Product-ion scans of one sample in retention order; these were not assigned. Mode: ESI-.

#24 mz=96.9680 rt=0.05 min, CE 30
78.9576[100%]
79.9559[11%]

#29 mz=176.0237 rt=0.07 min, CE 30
72.9918[5%]
78.9576[4%]
100.0071[30%]
101.0038[100%]
131.0137[8%]
133.0297[11%]
145.0293[6%]
146.0245[54%]
146.9597[25%]
174.0074[6%]

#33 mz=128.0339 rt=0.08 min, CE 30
65.4606[16%]
71.4567[35%]
97.1364[18%]
120.9413[18%]
128.0336[100%]

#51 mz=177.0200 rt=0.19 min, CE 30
78.9574[5%]
100.0070[11%]
101.0038[100%]
131.0142[6%]
133.0298[16%]
141.8678[6%]
146.0262[26%]
175.0045[22%]
177.0200[11%]

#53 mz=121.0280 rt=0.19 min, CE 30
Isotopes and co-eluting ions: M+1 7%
50.7079[1%]
53.1630[1%]
55.1599[1%]
60.1905[1%]
71.8600[2%]
72.0876[2%]
91.1622[2%]
110.1530[1%]
121.0284[100%]

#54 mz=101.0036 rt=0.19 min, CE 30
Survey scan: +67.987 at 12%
54.9376[5%]
58.2243[5%]
58.7299[5%]
59.9741[5%]
60.2952[5%]
71.1739[11%]
72.7434[6%]
101.0038[100%]

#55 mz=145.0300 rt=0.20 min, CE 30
87.0247[19%]
100.0071[5%]
101.0039[20%]
145.0304[100%]

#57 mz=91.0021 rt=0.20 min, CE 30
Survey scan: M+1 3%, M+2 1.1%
57.0768[56%]
71.7723[100%]
72.9912[79%]

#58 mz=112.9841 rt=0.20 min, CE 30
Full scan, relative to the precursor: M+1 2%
68.9944[100%]
112.9837[6%]

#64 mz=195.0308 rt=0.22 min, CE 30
89.0034[4%]
130.9911[4%]
160.8407[100%]

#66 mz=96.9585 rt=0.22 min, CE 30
78.9576[37%]
79.9559[4%]
96.9586[100%]

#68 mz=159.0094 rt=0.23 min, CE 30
70.9189[1%]
75.0070[1%]
97.0638[1%]
100.0072[6%]
101.0039[18%]
102.9871[2%]
114.9866[2%]
115.1177[1%]
130.9827[7%]
131.9824[1%]
159.0089[100%]

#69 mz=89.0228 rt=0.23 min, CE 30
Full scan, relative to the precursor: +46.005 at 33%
57.9003[6%]
59.0122[14%]
60.9917[19%]
72.9912[7%]
78.0694[5%]
89.0227[100%]

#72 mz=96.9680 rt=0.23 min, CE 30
78.9576[100%]
79.9559[8%]

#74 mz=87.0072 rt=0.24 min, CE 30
70.8244[23%]
71.5766[30%]
72.9274[22%]
87.0078[100%]

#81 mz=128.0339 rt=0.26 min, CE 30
52.6006[16%]
59.3907[15%]
71.4538[31%]
71.8733[17%]
128.0333[100%]

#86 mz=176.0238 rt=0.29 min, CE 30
72.9919[7%]
78.9576[4%]
100.0071[27%]
101.0039[100%]
131.0142[7%]
133.0298[14%]
145.0294[7%]
146.0246[62%]
146.9597[41%]
174.0074[6%]

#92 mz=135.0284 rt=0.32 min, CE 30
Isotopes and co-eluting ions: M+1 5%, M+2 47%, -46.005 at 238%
53.0001[33%]
75.0070[100%]
85.9097[44%]
104.9508[38%]
107.0353[96%]
135.0284[95%]

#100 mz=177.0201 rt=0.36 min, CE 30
78.9576[5%]
100.0070[14%]
101.0038[100%]
131.0139[7%]
133.0297[16%]
141.8672[5%]
146.0261[30%]
175.0041[20%]
177.0196[11%]

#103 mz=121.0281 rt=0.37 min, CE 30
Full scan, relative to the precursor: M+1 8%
52.0980[1%]
72.0888[3%]
108.0199[2%]
121.0284[100%]

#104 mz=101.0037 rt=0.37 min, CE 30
57.0330[6%]
101.0038[100%]

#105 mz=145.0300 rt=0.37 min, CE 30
57.0098[4%]
87.0245[21%]
101.0037[24%]
145.0303[100%]

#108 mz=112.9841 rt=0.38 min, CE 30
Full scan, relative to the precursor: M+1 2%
68.9944[100%]
112.9838[6%]

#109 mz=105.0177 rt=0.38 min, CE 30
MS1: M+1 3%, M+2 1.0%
59.0123[15%]
72.9919[61%]
75.0071[13%]
105.0182[100%]

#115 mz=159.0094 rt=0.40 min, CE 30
57.0330[1%]
97.0647[1%]
100.0072[5%]
101.0039[15%]
102.9871[2%]
114.9878[2%]
116.0026[1%]
124.9835[1%]
130.9830[6%]
159.0089[100%]

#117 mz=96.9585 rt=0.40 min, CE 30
78.9576[38%]
79.9559[3%]
96.9586[100%]

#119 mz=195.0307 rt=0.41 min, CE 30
130.9912[4%]
160.8407[100%]

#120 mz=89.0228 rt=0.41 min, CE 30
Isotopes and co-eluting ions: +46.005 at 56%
59.0122[8%]
60.9917[13%]
72.9918[10%]
89.0229[100%]

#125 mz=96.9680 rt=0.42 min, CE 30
78.9576[100%]
79.9558[9%]

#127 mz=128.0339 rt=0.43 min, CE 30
59.8355[20%]
66.7772[22%]
69.2495[23%]
72.5725[30%]
80.1250[24%]
94.1618[26%]
105.4688[26%]
128.0348[100%]

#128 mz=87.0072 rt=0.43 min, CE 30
50.1778[15%]
76.0517[15%]
87.0071[100%]

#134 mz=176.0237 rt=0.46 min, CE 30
72.9920[7%]
75.0073[5%]
78.9576[5%]
100.0071[27%]
101.0039[100%]
118.9651[4%]
131.0139[8%]
132.0340[5%]
133.0297[15%]
145.0289[10%]
146.0246[66%]
146.9596[42%]
174.0074[4%]

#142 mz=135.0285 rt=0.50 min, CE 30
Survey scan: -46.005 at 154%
51.0262[21%]
58.9727[21%]
75.0070[74%]
107.0353[25%]
135.0284[100%]

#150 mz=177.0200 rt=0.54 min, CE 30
78.9576[6%]
100.0072[13%]
101.0038[100%]
131.0141[8%]
133.0297[19%]
141.8676[7%]
146.0262[29%]
175.0043[18%]
177.0201[12%]

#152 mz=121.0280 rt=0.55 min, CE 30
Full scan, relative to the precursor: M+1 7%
51.5681[1%]
54.1392[1%]
58.9928[1%]
59.6957[1%]
71.7982[2%]
72.0865[1%]
111.2099[1%]
121.0284[100%]

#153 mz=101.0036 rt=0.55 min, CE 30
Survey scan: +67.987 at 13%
57.0330[8%]
74.0048[5%]
101.0039[100%]

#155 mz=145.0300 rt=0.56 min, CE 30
82.0079[4%]
87.0244[22%]
100.0080[5%]
101.0037[22%]
145.0303[100%]

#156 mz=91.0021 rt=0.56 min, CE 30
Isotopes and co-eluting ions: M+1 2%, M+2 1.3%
67.0092[98%]
70.8968[100%]
73.9903[84%]
76.0423[93%]
85.8659[85%]
87.9146[99%]

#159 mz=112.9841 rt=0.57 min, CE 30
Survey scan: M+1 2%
68.9944[100%]
112.9838[6%]

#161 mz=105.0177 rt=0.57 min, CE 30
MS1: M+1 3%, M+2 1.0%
59.0123[13%]
72.9918[44%]
75.0071[11%]
105.0182[100%]

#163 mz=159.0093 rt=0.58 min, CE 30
58.9040[1%]
97.0638[1%]
100.0072[6%]
101.0039[17%]
114.9878[1%]
116.0026[1%]
130.9827[6%]
159.0089[100%]

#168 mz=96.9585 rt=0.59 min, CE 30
78.9576[35%]
79.9559[3%]
96.9586[100%]

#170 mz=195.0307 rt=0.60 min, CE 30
89.0036[4%]
130.9915[4%]
160.8408[100%]

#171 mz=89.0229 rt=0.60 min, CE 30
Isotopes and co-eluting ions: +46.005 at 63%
59.0122[12%]
60.9917[12%]
72.9912[11%]
89.0228[100%]

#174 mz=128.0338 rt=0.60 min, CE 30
71.3434[41%]
128.0335[100%]

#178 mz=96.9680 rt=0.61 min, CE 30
78.9576[100%]
79.9557[11%]

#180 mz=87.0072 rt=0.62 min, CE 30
71.5605[41%]
72.3467[18%]
76.5842[17%]
77.1582[17%]
87.0068[100%]

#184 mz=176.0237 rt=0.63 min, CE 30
72.9920[8%]
75.0070[5%]
78.9576[5%]
100.0072[28%]
101.0039[100%]
118.9651[5%]
131.0138[9%]
132.0341[5%]
133.0299[18%]
145.0291[7%]
146.0247[64%]
146.9598[46%]

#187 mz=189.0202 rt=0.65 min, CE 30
72.9912[3%]
100.0071[5%]
101.0040[33%]
101.9502[6%]
116.9205[4%]
132.9164[10%]
143.0157[3%]
143.8631[2%]
145.0140[11%]
146.0111[36%]
159.0088[4%]
160.9104[9%]
189.0196[100%]

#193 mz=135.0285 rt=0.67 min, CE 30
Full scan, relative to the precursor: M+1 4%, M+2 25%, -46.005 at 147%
67.9439[30%]
75.0070[69%]
77.8787[27%]
78.8758[28%]
87.0077[54%]
107.0342[31%]
135.0284[100%]

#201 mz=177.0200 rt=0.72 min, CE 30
78.9576[6%]
100.0072[12%]
101.0039[100%]
131.0142[6%]
133.0298[19%]
141.8677[6%]
146.0247[30%]
175.0047[17%]
177.0201[10%]

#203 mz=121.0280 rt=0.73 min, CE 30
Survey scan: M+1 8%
52.8300[1%]
57.6288[1%]
59.7868[1%]
72.0876[2%]
79.4242[1%]
95.2616[1%]
121.0284[100%]

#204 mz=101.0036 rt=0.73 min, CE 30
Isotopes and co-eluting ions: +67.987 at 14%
57.0330[8%]
101.0038[100%]

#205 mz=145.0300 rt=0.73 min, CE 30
61.5604[3%]
72.8383[4%]
87.0248[20%]
101.0040[19%]
145.0304[100%]

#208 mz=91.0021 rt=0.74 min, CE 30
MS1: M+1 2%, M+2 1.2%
53.5415[96%]
63.0070[87%]
72.8389[100%]

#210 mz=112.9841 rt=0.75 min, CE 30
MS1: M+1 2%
68.9944[100%]
112.9839[6%]

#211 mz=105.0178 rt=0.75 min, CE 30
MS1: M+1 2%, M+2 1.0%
59.0123[16%]
72.9918[44%]
75.0071[13%]
105.0182[100%]

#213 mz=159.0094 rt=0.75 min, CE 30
72.9918[1%]
97.0647[2%]
100.0073[5%]
101.0038[17%]
102.9871[1%]
114.9866[1%]
116.0014[1%]
130.9828[5%]
132.0860[1%]
141.8661[1%]
159.0089[100%]

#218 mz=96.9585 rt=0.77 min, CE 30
78.9576[39%]
79.9559[4%]
96.9586[100%]

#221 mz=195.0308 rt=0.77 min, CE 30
89.0037[5%]
130.9910[4%]
160.8407[100%]

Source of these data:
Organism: Homo sapiens
Acquired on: Agilent 6545 QTOF
This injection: genotype: control (empty vector); strain: MDA-MB-231; material: breast cancer cells; extract: 80% methanol; chromatography: Reversed phase; Agilent InfityLab Poroshell 120 SB-C18 (100 x 2.1mm, 2.7um)
Data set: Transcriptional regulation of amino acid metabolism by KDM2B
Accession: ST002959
